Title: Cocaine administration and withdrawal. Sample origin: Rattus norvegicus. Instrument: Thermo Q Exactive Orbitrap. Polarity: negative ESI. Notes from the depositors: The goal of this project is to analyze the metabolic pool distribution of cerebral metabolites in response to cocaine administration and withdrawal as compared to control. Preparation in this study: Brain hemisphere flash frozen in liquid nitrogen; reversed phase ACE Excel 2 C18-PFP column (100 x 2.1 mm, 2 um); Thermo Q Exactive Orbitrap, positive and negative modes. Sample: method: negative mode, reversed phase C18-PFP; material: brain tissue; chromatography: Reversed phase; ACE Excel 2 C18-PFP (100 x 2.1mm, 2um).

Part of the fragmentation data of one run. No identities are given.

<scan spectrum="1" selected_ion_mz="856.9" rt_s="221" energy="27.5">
<productMz>844.7 843.8 843.2 801.7 797.1 796.5 792.9 717.8 717.1</productMz>
<y>3 3 4 20 100 5 28 3 10</y>
</scan>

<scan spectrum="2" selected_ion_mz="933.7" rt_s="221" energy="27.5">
<productMz>924.7 915.7 903.3 833.6 767.7 759.0 758.4 711.0 710.1 709.1 700.9 682.7 681.7 674.5 646.2 591.3</productMz>
<y>16 7 3 7 9 6 3 14 100 7 6 6 30 5 6 6</y>
</scan>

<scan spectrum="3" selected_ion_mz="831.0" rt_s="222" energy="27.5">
<productMz>815.4 807.8 797.9 797.1 792.9 785.7 776.1 775.4 771.8 771.0 766.2 760.1 756.1 742.1 708.5</productMz>
<y>10 3 9 20 7 3 11 28 20 100 6 5 4 15 4</y>
</scan>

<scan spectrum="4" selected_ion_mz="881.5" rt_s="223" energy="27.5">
<productMz>848.2 843.5 827.0 826.2 822.3 821.6 793.5 792.8 788.5 775.5 766.6 708.6</productMz>
<y>100 8 7 26 20 33 5 28 3 4 5 7</y>
</scan>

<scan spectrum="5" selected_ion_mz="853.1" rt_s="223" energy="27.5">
<productMz>837.5 819.7 815.0 810.7 798.4 797.7 793.1 776.3 775.5 766.5 764.2 708.3</productMz>
<y>4 100 30 7 4 16 10 6 14 8 13 4</y>
</scan>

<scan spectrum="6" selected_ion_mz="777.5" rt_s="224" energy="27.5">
<productMz>766.3 764.2 762.0 758.6 757.7 726.6 725.9 717.0 708.7</productMz>
<y>4 8 100 5 20 5 6 10 4</y>
</scan>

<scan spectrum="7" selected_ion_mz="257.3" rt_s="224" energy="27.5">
<productMz>240.2 239.1 196.2 195.1</productMz>
<y>16 100 6 57</y>
</scan>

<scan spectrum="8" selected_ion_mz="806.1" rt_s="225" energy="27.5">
<productMz>794.7 790.6 790.0 786.3 717.1</productMz>
<y>5 100 7 19 3</y>
</scan>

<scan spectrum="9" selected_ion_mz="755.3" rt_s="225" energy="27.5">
<productMz>744.3 743.6 739.8 735.4</productMz>
<y>8 4 100 9</y>
</scan>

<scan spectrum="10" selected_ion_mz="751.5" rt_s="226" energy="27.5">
<productMz>740.3 739.4 738.2 736.0 731.3 727.3 724.9 718.8 717.9 713.5 708.6 707.7 706.9 702.5 696.3 695.3 674.2 660.4 516.8 507.0 395.5</productMz>
<y>9 9 4 77 14 4 7 5 100 23 10 6 66 10 36 3 11 3 20 4 3</y>
</scan>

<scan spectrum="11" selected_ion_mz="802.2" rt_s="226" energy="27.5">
<productMz>791.1 786.7 782.4 779.7 776.7 775.6 768.8 766.6 764.4 757.8 753.3 709.5 708.5 516.8</productMz>
<y>10 38 3 6 4 24 100 7 17 55 8 4 6 8</y>
</scan>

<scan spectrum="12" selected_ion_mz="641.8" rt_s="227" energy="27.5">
<productMz>632.6 629.2 625.6 624.6 621.7 614.7 611.4 607.3 606.2 602.5 598.8 546.2 531.7 517.8 516.9 511.0 507.4 504.8 472.4 462.1</productMz>
<y>17 100 9 4 9 58 11 4 68 10 3 10 17 4 95 16 10 3 14 6</y>
</scan>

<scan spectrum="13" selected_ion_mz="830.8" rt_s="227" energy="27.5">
<productMz>819.7 815.4 810.9 797.3 796.7 792.9 786.3 781.9 775.6 708.5</productMz>
<y>7 94 6 94 8 9 100 4 7 3</y>
</scan>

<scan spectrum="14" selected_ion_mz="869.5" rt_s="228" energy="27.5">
<productMz>739.5 738.4 694.5 659.4 618.4</productMz>
<y>36 100 3 5 4</y>
</scan>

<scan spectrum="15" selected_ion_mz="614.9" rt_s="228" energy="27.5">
<productMz>603.7 601.3 599.3 595.1 581.6 577.2 570.6 423.5</productMz>
<y>10 9 48 5 100 5 10 8</y>
</scan>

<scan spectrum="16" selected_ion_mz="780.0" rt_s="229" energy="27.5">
<productMz>769.4 768.6 766.4 764.7 764.1 760.1 753.3 746.4 742.2 736.2 735.4 731.2</productMz>
<y>6 12 5 100 30 10 13 21 6 6 27 4</y>
</scan>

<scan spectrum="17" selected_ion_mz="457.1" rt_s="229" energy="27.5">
<productMz>378.2 377.1 376.4 375.2 346.2 345.2 344.5 343.2 314.2 313.0 311.2</productMz>
<y>21 90 19 60 20 100 8 22 4 20 6</y>
</scan>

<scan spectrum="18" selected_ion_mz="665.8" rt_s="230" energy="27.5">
<productMz>652.2 632.4 627.9 487.4</productMz>
<y>7 100 6 5</y>
</scan>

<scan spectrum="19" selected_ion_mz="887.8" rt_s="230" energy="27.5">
<productMz>876.0 875.4 871.6 870.0 869.2 866.3 865.6 863.9 844.2 843.4 838.3 837.5 833.2 826.1 825.4 800.6 795.3 715.2 496.3 488.4 487.5 472.3</productMz>
<y>24 9 8 37 7 6 11 4 11 100 3 15 3 20 16 12 4 4 5 3 14 7</y>
</scan>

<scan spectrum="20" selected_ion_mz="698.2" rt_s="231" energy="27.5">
<productMz>687.1 686.1 683.7 682.7 678.1 675.3 671.2 664.0 663.1 441.7 431.9 423.9 423.2 421.8</productMz>
<y>11 7 3 100 5 4 4 7 67 8 9 4 6 7</y>
</scan>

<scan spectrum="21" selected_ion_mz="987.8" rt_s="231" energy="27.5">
<productMz>978.4 970.6 969.8 965.9 956.7 911.1 910.1 888.2 887.4 877.0 876.1 851.1 850.3 841.9 841.1 793.3 792.5 791.7 784.1 783.2 765.1 764.2 758.2 757.2 756.4 755.2 729.1 728.4</productMz>
<y>6 9 10 5 11 3 7 21 13 22 88 3 16 5 10 76 68 15 6 10 12 100 3 21 14 7 15 19</y>
</scan>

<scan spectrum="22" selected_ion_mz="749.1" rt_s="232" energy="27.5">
<productMz>715.2 664.1 663.0 648.1 425.9 421.7 349.2</productMz>
<y>16 22 100 6 5 12 4</y>
</scan>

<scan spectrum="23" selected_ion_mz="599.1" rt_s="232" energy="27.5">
<productMz>588.4 586.8 583.3 581.3 576.5 551.1 550.3 519.0 441.8 435.8 432.2 431.6 425.6 422.7 421.8 420.1 416.7 415.8</productMz>
<y>3 3 4 5 4 5 19 6 100 18 28 47 24 3 74 4 4 14</y>
</scan>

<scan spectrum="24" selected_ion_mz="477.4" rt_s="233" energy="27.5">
<productMz>460.4 459.2 416.3 415.3 392.2 391.3</productMz>
<y>14 45 19 63 20 100</y>
</scan>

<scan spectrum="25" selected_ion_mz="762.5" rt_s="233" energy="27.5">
<productMz>753.3 752.5 751.5 750.6 749.6 747.6 746.8 744.1 743.1 742.4 739.6 736.5 735.1 732.4 731.1 719.4 557.5</productMz>
<y>4 8 22 56 6 25 100 45 18 9 46 15 7 11 5 4 4</y>
</scan>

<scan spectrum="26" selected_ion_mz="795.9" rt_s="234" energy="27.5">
<productMz>786.7 786.0 783.6 781.5 780.6 779.8 776.5 775.6 774.8 773.8 771.8 771.1 769.8 768.8 766.0 765.4 761.5 759.5 756.6 755.8 751.5 749.9 747.7 742.0 741.1 737.4 736.6 727.2 721.5 717.2 715.3 692.1 503.8 494.0 483.8 473.8</productMz>
<y>4 20 23 16 23 28 9 12 11 7 12 13 5 4 10 22 4 11 68 100 5 3 5 10 12 4 3 10 5 4 16 5 5 8 6 8</y>
</scan>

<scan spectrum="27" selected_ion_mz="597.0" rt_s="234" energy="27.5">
<productMz>586.0 584.8 581.5 580.4 578.6 577.9 573.9 563.7 556.1 423.4</productMz>
<y>100 17 16 5 25 5 5 10 4 8</y>
</scan>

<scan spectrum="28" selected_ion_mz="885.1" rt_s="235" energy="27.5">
<productMz>873.1 871.2 868.5 867.5 852.4 851.6 848.5 847.2 842.9 830.0 825.5 824.9 820.8 796.7 796.1 776.4 775.3 774.1 766.5 758.2 709.6 708.6</productMz>
<y>4 7 7 3 11 88 4 36 5 33 100 20 9 15 17 4 13 17 12 3 3 12</y>
</scan>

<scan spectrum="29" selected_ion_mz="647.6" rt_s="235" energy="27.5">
<productMz>635.8 635.2 633.6 632.5 631.3 628.5 627.8 623.3 619.1 618.3 615.1 614.3 611.5 609.8 607.8 607.0 602.6 599.2 592.2 570.7 269.5</productMz>
<y>100 43 5 9 47 19 5 3 5 5 5 53 4 20 4 22 10 13 12 3 4</y>
</scan>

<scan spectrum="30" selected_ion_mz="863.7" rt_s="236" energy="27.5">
<productMz>853.8 853.1 851.5 847.8 846.0 845.2 843.9 842.7 841.8 838.3 837.6 831.9 819.6 813.9 809.4 803.4 800.2 799.3 790.2 780.0 773.8 764.3</productMz>
<y>34 7 7 100 5 4 30 10 25 17 17 6 7 3 18 12 3 5 3 3 3 10</y>
</scan>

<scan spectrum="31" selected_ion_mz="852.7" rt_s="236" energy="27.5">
<productMz>843.7 842.8 842.0 840.6 839.8 838.9 838.0 837.3 836.3 833.4 832.7 831.1 829.2 828.4 826.5 825.8 823.7 822.1 818.4 808.0 799.5 784.5 780.5 778.3 749.3 727.4 717.4</productMz>
<y>4 34 100 6 4 8 57 50 8 10 3 3 7 12 4 5 4 4 5 3 6 5 4 7 4 6 5</y>
</scan>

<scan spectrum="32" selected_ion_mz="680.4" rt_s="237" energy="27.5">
<productMz>669.2 664.8 661.7</productMz>
<y>100 3 8</y>
</scan>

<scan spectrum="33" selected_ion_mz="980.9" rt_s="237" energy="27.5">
<productMz>972.3 971.4 963.5 962.7 950.0 917.0 916.0 903.4 888.5 881.7 880.7 843.5 834.7 833.8 786.5 785.6 784.5 776.7 775.6 758.6 758.0 757.1 750.2 748.0 743.6 742.2 722.5 721.7</productMz>
<y>6 6 4 7 9 4 3 8 3 5 13 13 8 4 22 100 12 9 3 3 20 85 17 4 7 8 5 25</y>
</scan>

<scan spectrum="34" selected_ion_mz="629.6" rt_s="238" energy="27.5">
<productMz>619.9 618.4 617.5 616.6 614.9 613.9 612.2 611.4 609.8 608.8 607.8 607.0 602.9 599.2 597.7 596.8 595.4 594.1 593.2 591.1 590.4 588.3 587.2 585.6 584.6 563.9 560.8 559.2 556.0 555.0 550.6 544.6 423.3 388.1 366.9 366.2</productMz>
<y>29 5 86 100 55 68 5 31 3 14 6 6 69 21 4 64 10 24 13 5 17 16 5 3 15 10 9 5 6 3 17 5 5 6 4 15</y>
</scan>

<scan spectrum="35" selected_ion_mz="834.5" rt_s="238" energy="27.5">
<productMz>824.2 823.2 821.6 820.6 819.5 818.8 814.1 810.5 800.8 796.3 790.2 789.5 785.2 775.6 766.7</productMz>
<y>3 12 5 6 16 83 11 4 100 12 40 13 9 14 3</y>
</scan>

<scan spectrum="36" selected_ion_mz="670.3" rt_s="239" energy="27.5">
<productMz>661.8 660.7 659.6 658.4 657.0 656.2 655.4 654.6 652.0 651.3 646.6 644.4 643.4 641.5 640.0 638.8 637.6 637.0 634.8 633.6 631.3 629.9 628.7 627.7 625.1 624.0 622.6 619.1 614.4 607.0 582.3 559.2 482.4 388.4 367.1 366.2</productMz>
<y>5 16 9 60 100 8 16 82 7 24 5 6 91 6 16 8 67 25 4 11 32 5 15 5 10 5 11 5 14 10 4 5 19 6 6 8</y>
</scan>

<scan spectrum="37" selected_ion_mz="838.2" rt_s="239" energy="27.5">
<productMz>827.2 826.4 825.7 825.1 824.1 823.1 821.5 819.2 818.4 814.1 804.5 800.1 797.1 794.5 791.3 784.5 783.2 782.5 779.5 778.4 776.5 775.8 775.1 773.9 771.4 770.6 769.3 768.1 766.5 763.7 750.5 749.8 746.0 733.1 726.3 724.2</productMz>
<y>4 77 63 11 6 100 75 25 40 8 14 34 29 6 4 6 5 20 3 28 9 18 23 8 20 24 3 6 4 14 8 3 3 4 5 4</y>
</scan>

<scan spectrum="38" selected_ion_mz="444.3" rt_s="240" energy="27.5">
<productMz>427.3 426.3 425.5 401.4 400.3 383.3 382.3 369.4 356.4 338.1 316.2 315.2 314.2 271.0 225.1 194.1 181.1 146.1 128.0</productMz>
<y>15 64 8 19 100 5 14 3 4 4 6 51 30 4 16 4 6 12 11</y>
</scan>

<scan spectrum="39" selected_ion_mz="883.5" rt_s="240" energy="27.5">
<productMz>753.5 752.5 708.3 673.4 632.5 536.4</productMz>
<y>36 100 5 4 4 4</y>
</scan>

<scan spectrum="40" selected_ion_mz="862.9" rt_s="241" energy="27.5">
<productMz>851.5 850.7 846.8 845.4 844.7 842.1 840.9 840.0 839.3 836.1 834.8 831.6 824.3 819.0 818.3 817.6 812.7 812.0 809.0 808.2 804.3 803.7 788.7 787.9 776.3 775.7 766.7 765.8 751.1 572.0 496.6 487.5 481.3 472.3 457.9 429.9</productMz>
<y>4 46 12 16 31 9 8 13 16 14 3 3 6 60 100 16 18 9 5 5 3 10 18 13 4 8 18 18 9 4 6 33 4 7 3 5</y>
</scan>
